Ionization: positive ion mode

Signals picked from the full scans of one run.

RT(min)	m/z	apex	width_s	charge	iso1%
17.74	479.427	1.3e1	3	-	-
17.75	628.567	6.5e1	7	-	-
17.75	589.530	5.0e1	5	-	-
17.75	508.472	4.9e1	4	-	-
17.75	680.704	4.5e1	7	-	-
17.75	573.504	4.4e1	6	-	-
17.75	615.552	3.7e1	5	-	-
17.75	511.491	3.4e1	10	-	-
17.75	730.702	3.0e1	3	-	-
17.75	705.678	3.0e1	3	-	-
17.75	484.471	2.8e1	6	-	-
17.75	537.901	2.6e1	3	-	-
17.75	1081.796	2.0e1	3	-	-
17.75	470.464	1.6e1	6	-	-
17.76	652.654	6.5e1	5	-	-
17.76	666.655	6.3e1	3	-	-
17.76	619.586	6.1e1	6	-	-
17.76	575.517	5.0e1	5	-	-
17.76	600.536	4.7e1	7	-	-
17.76	537.509	4.7e1	6	-	-
17.76	559.488	3.9e1	4	-	-
17.76	665.665	3.9e1	4	-	-
17.76	643.577	3.6e1	3	-	-
17.76	544.477	3.3e1	4	-	-
17.76	712.654	2.8e1	3	-	-
17.76	732.711	2.7e1	3	-	-
17.76	707.705	1.8e1	3	-	-
17.76	242.925	1.7e1	4	-	-
17.76	794.724	1.2e1	2	-	-
17.77	605.568	5.9e1	11	-	-
17.77	633.601	5.5e1	4	-	-
17.77	614.557	5.5e1	9	-	-
17.77	637.639	5.5e1	5	-	-
17.77	642.588	4.7e1	4	-	-
17.77	572.513	4.6e1	8	-	-
17.77	691.676	3.9e1	4	-	-
17.77	535.498	3.2e1	4	-	-
17.77	401.926	2.8e1	5	-	-
17.77	504.444	2.8e1	5	-	-
17.77	686.645	6.0e1	14	-	-
17.77	656.592	5.0e1	5	-	-
17.77	527.841	3.4e1	3	-	-
17.77	737.530	1.1e1	3	-	-
17.78	105.953	3.5e1	13	-	-
17.79	661.621	5.1e1	5	-	-
17.79	556.568	4.1e1	5	-	-
17.79	545.468	2.7e1	5	-	-
17.82	408.783	6.0e1	4	-	-
17.82	107.961	5.5e1	3	-	-
17.82	482.816	4.1e1	4	-	-
17.83	137.964	6.5e1	2	-	-
17.83	445.786	5.6e1	5	-	-
17.83	358.804	5.8e1	6	-	-
17.83	420.781	5.7e1	5	-	-
17.84	163.991	2.4e1	9	-	-
17.85	183.964	4.8e1	4	-	-
17.86	158.000	2.9e1	4	-	-
17.86	328.889	2.6e1	5	-	-
17.86	399.805	1.4e1	3	-	-
17.87	213.886	6.4e1	7	-	-
17.87	313.800	1.9e1	4	-	-
17.88	239.884	6.5e1	6	-	-
17.88	294.852	6.0e1	4	-	-
17.88	293.855	5.6e1	4	-	-
17.88	272.882	3.7e1	2	-	-
17.88	296.851	3.7e1	3	-	-
17.88	137.963	2.7e1	6	-	-
17.88	434.698	2.6e1	4	-	-
17.90	160.951	4.9e1	2	-	-
17.90	110.518	2.8e1	17	-	-
17.90	330.790	1.2e1	3	-	-
17.91	299.900	4.7e1	6	-	-
17.91	295.872	3.2e1	6	-	-
17.91	108.958	1.5e1	4	-	-
17.92	304.881	3.9e1	5	-	-
17.92	257.893	2.1e1	3	-	-
17.92	125.465	9.5e0	5	-	-
17.92	102.030	9.1e0	3	-	-
17.93	137.985	1.9e1	3	-	-
17.93	124.958	1.8e1	4	-	-
17.93	109.019	1.8e1	11	-	-
17.93	122.962	1.5e1	9	-	-
17.93	180.982	1.1e1	4	-	-
17.94	151.947	2.6e1	3	-	-
17.94	140.954	2.3e1	2	-	-
17.94	183.985	2.2e1	5	-	-
17.94	148.464	1.3e1	5	-	-
17.94	355.825	1.0e1	4	-	-
17.95	171.991	6.0e1	15	-	-
17.95	263.859	2.8e1	5	-	-
17.95	276.884	1.6e1	6	-	-
17.96	184.974	4.5e1	6	-	-
17.97	169.973	4.9e1	4	-	-
17.97	144.982	4.5e1	9	-	-
17.97	309.843	3.4e1	10	-	-
17.97	185.916	3.2e1	5	-	-
17.97	146.976	3.0e1	6	-	-
17.97	195.920	2.1e1	5	-	-
17.97	572.647	2.0e1	5	-	-
17.97	369.740	9.8e0	3	-	-
